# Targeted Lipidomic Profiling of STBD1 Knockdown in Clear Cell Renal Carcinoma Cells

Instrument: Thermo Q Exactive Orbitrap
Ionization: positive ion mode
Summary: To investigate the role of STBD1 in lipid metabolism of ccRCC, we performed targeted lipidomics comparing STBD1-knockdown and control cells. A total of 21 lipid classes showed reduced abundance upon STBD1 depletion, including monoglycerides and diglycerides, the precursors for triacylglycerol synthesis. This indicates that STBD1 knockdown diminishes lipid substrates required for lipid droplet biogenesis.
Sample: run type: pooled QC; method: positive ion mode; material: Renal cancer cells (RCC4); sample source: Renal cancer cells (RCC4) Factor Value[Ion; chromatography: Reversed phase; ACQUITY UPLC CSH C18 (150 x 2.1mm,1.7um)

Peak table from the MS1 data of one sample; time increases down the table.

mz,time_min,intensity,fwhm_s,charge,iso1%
917.8367,16.36,2.7e5,6,-,-
1028.8653,16.36,2.4e5,6,1,93
942.8504,16.36,1.9e5,6,1,79
500.2774,16.36,1.9e5,5,-,-
943.7730,16.36,1.4e5,6,-,-
338.0922,16.36,1.1e5,22,-,-
602.5225,16.36,1.1e5,11,-,-
1461.0616,16.36,1.0e5,10,-,-
984.8953,16.39,2.0e5,8,-,-
921.7316,16.39,1.9e5,6,-,-
970.8789,16.39,1.6e5,10,1,56
790.8066,16.41,2.0e5,43,-,-
425.1973,16.41,7.6e4,11,-,-
815.7102,16.44,8.8e5,10,1,55
697.5895,16.44,5.2e5,5,1,46
785.6997,16.44,3.4e5,6,-,-
780.7444,16.44,3.3e5,6,-,-
1002.8488,16.44,2.8e5,15,1,69
509.4935,16.44,1.7e5,5,-,-
288.9217,16.44,9.0e4,13,-,-
565.5200,16.44,8.4e4,10,-,-
813.7644,16.44,7.9e4,6,-,-
694.5381,16.44,6.3e4,11,-,-
239.1485,16.44,6.1e4,11,-,-
283.2628,16.44,5.9e4,13,-,-
228.1955,16.44,5.3e4,11,-,-
407.3331,16.44,4.9e4,11,-,-
420.8848,16.44,3.9e4,10,-,-
392.2877,16.44,3.8e4,10,-,-
1599.4411,16.47,5.7e5,5,1,146
563.5039,16.47,3.7e5,6,-,-
1614.4592,16.47,3.6e5,7,1,135
537.4881,16.47,2.8e5,8,1,41
526.2929,16.47,2.2e5,6,-,-
589.5192,16.47,1.7e5,6,-,-
811.7173,16.47,1.1e5,6,-,-
806.7608,16.47,1.0e5,6,1,74
535.5088,16.47,9.7e4,8,-,-
857.7002,16.47,9.7e4,6,-,-
396.4085,16.47,8.5e4,10,-,-
